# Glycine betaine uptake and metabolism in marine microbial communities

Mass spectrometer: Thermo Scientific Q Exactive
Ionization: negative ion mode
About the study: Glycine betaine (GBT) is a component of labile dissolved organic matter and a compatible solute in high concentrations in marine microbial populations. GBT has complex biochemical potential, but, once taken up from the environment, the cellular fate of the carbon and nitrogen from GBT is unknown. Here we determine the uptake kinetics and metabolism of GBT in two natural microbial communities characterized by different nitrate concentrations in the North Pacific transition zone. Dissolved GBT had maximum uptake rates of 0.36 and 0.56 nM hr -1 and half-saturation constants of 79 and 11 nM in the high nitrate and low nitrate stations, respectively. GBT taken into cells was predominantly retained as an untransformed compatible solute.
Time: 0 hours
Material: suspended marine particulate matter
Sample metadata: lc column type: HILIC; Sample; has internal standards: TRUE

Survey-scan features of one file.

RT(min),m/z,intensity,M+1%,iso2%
13.99,87.0076,1.9e5,-,-
13.99,138.0187,1.5e5,-,-
13.99,97.0396,1.0e5,-,-
14.01,142.9722,2.1e5,-,-
14.01,339.9044,2.0e5,-,-
14.03,61.0269,3.1e5,-,-
14.04,103.9978,6.2e5,-,-
14.04,210.0591,2.0e5,-,-
14.07,114.9352,2.7e5,-,-
14.09,91.0209,2.6e5,-,-
14.10,95.9510,4.0e5,-,-
14.10,97.0291,3.1e5,-,-
14.10,137.9398,2.9e5,-,-
14.12,226.0542,3.4e5,-,-
14.12,97.0091,3.0e5,-,-
14.12,96.9343,2.5e5,-,-
14.12,213.0732,2.1e5,-,-
14.13,60.9566,3.7e5,-,-
14.13,332.8379,3.5e5,-,-
14.13,205.1595,3.2e5,-,-
14.15,100.9590,4.5e5,-,-
14.15,81.9520,3.4e5,-,-
14.15,412.8320,3.3e5,-,-
14.16,314.8767,5.6e5,-,-
14.18,198.9184,3.9e5,-,-
14.18,174.9367,2.7e5,-,-
14.20,159.0668,6.6e5,-,-
14.20,121.0509,6.4e5,-,-
14.20,150.0664,6.4e5,-,-
14.20,82.0286,6.1e5,-,-
14.20,175.0620,5.8e5,-,-
14.20,108.0192,5.0e5,-,-
14.20,147.0667,4.8e5,-,-
14.20,95.0240,4.4e5,-,-
14.20,189.0776,4.3e5,-,-
14.20,172.0620,4.2e5,-,-
14.20,111.0552,3.9e5,-,-
14.20,65.9972,3.5e5,-,-
14.20,90.0086,3.5e5,-,-
14.20,98.9656,3.0e5,-,-
14.21,195.9313,4.5e5,-,-
14.23,107.0239,5.9e5,-,-
14.23,123.0553,4.9e5,-,-
14.23,133.0509,4.5e5,-,-
14.23,218.9049,3.7e5,-,-
14.23,134.0713,2.7e5,-,-
14.24,138.9367,2.6e5,-,-
14.24,61.0048,2.0e5,-,-
14.29,227.9710,3.4e5,-,-
14.29,61.0359,3.1e5,-,-
14.29,114.9351,2.3e5,-,-
14.34,61.0271,3.2e5,-,-
14.36,163.0617,6.2e5,-,-
14.36,93.0082,2.9e5,-,-
14.36,434.8140,2.6e5,-,-
14.36,177.0775,2.3e5,-,-
14.36,121.0396,2.2e5,-,-
14.36,88.0028,1.9e5,-,-
14.36,196.8849,1.5e5,-,-
14.39,61.0169,3.5e5,-,-
14.39,60.9667,2.3e5,-,-
14.40,86.0236,3.5e5,-,-
14.40,138.0663,2.7e5,-,-
14.40,112.9981,1.6e5,-,-
14.40,125.0345,1.4e5,-,-
14.42,148.0507,6.3e5,-,-
14.42,91.0209,2.2e5,-,-
14.45,336.8592,1.8e5,-,-
14.47,98.9654,3.0e5,-,-
14.47,60.9733,2.0e5,-,-
14.49,73.0283,2.6e5,-,-
14.49,238.8787,2.0e5,-,-
14.52,176.9319,2.5e5,-,-
14.52,187.0619,2.3e5,-,-
14.52,116.9334,1.4e5,-,-
14.52,135.0555,1.3e5,-,-
14.53,210.0591,1.6e5,-,-
14.53,80.9155,1.1e5,-,-
14.53,149.0082,9.7e4,-,-
14.55,82.0286,5.0e5,-,-
14.55,108.0191,2.6e5,-,-
14.55,110.0349,2.5e5,-,-
14.55,149.0460,2.4e5,-,-
14.55,125.0346,2.2e5,-,-
14.55,93.0082,2.2e5,-,-
14.55,173.0826,1.6e5,-,-
14.55,158.9338,1.3e5,-,-
14.55,112.9845,1.0e5,-,-
14.55,185.0824,9.7e4,-,-
14.55,141.0005,9.6e4,-,-
14.55,94.0286,9.2e4,-,-
14.56,136.0507,4.7e5,-,-
14.56,163.0617,4.2e5,-,-
14.56,122.0349,3.4e5,-,-
14.56,242.9045,1.6e5,-,-
14.56,192.9097,1.4e5,-,-
14.56,225.0894,1.3e5,-,-
14.58,131.0354,4.2e5,-,-
14.58,128.9670,1.8e5,-,-
14.58,134.0714,1.5e5,-,-
14.58,210.9078,1.3e5,-,-
14.58,137.0348,1.2e5,-,-
14.58,138.0187,1.2e5,-,-
14.58,157.0116,9.2e4,-,-
14.60,107.0240,3.1e5,-,-
14.60,98.9657,2.4e5,-,-
14.60,96.0558,1.2e5,-,-
14.60,228.0888,1.0e5,-,-
14.62,105.9348,1.2e5,-,-
14.62,92.0494,1.1e5,-,-
14.63,60.9664,1.4e5,-,-
14.65,146.0715,1.9e5,-,-
14.65,256.8906,1.2e5,-,-
14.68,116.9275,5.7e5,-,-
14.68,61.0021,4.4e5,-,-
14.68,61.0170,2.0e5,-,-
14.68,80.0105,1.5e5,-,-
14.68,189.0400,1.2e5,-,-
14.70,157.0511,5.1e5,-,-
14.70,175.0618,3.1e5,-,-
14.70,161.0461,1.8e5,-,-
14.70,168.9599,9.6e4,-,-
14.74,175.0242,2.5e5,-,-
14.74,184.9373,1.0e5,-,-
14.78,99.0188,1.3e5,-,-
14.79,60.9779,1.9e5,-,-
14.79,203.9282,1.2e5,-,-
14.79,190.9744,1.0e5,-,-
14.79,199.1698,8.3e4,-,-
14.81,244.9035,1.8e5,-,-
14.81,138.0187,1.3e5,-,-
14.81,85.0284,1.2e5,-,-
14.81,162.9593,1.2e5,-,-
14.81,133.9841,1.2e5,-,-
14.83,60.9567,3.2e5,-,-
14.83,171.1383,1.4e5,-,-
14.83,98.9548,7.4e4,-,-
14.84,227.9696,2.0e5,-,-
14.84,84.0079,1.6e5,-,-
14.86,134.9810,1.2e5,-,-
14.87,136.0506,5.5e5,-,-
14.87,120.0557,5.2e5,-,-
14.87,171.0668,5.1e5,-,-
14.87,92.0242,4.6e5,-,-
14.87,118.0400,4.2e5,-,-
14.87,133.0510,3.6e5,-,-
14.87,159.0669,3.6e5,-,-
14.87,162.0665,3.1e5,-,-
14.87,189.0776,2.8e5,-,-
14.87,61.0169,2.1e5,-,-
14.87,198.0780,1.9e5,-,-
14.87,172.0622,1.7e5,-,-
14.87,60.9669,1.6e5,-,-
14.87,146.0715,1.4e5,-,-
14.87,216.0888,1.2e5,-,-
14.87,202.0730,8.8e4,-,-
14.89,148.0507,5.1e5,-,-
14.89,134.0350,4.9e5,-,-
14.89,121.0509,4.7e5,-,-
14.89,131.0354,4.5e5,-,-
14.89,130.0400,4.5e5,-,-
14.89,157.0511,3.9e5,-,-
14.89,60.9797,2.3e5,-,-
14.89,90.0086,1.7e5,-,-
14.89,339.9047,1.5e5,-,-
14.89,137.0346,1.2e5,-,-
14.90,166.0536,1.5e5,-,-
14.94,117.0182,2.1e5,-,-
14.99,146.0238,1.1e5,-,-
15.00,88.0028,1.3e5,-,-
15.00,162.8926,1.0e5,-,-
15.00,98.9548,7.3e4,-,-
15.02,85.0283,1.2e5,-,-
15.03,122.9665,1.1e5,-,-
15.05,238.8702,1.1e5,-,-
15.06,61.0169,2.8e5,-,-
15.06,60.9668,2.2e5,-,-
15.06,249.9703,1.5e5,-,-
15.06,339.9044,1.5e5,-,-
15.06,211.9175,9.9e4,-,-
15.08,171.1383,1.1e5,-,-
15.08,80.9155,9.0e4,-,-
15.08,192.9096,8.1e4,-,-
15.09,114.9351,2.0e5,-,-
15.11,240.8708,1.0e5,-,-
15.14,61.0270,3.2e5,-,-
15.14,286.8889,1.2e5,-,-
15.14,203.9285,1.0e5,-,-
15.16,116.9334,1.3e5,-,-
15.17,236.9149,2.3e5,-,-
15.17,265.9103,1.8e5,-,-
15.17,129.0911,1.3e5,-,-
15.17,184.9374,1.2e5,-,-
15.19,61.0046,2.0e5,-,-
15.20,84.0079,1.6e5,-,-
15.22,82.0286,5.2e5,-,-
15.22,81.0446,4.3e5,-,-
15.22,99.0189,2.0e5,-,-
15.22,108.0192,1.5e5,-,-
15.22,135.0554,8.9e4,-,-
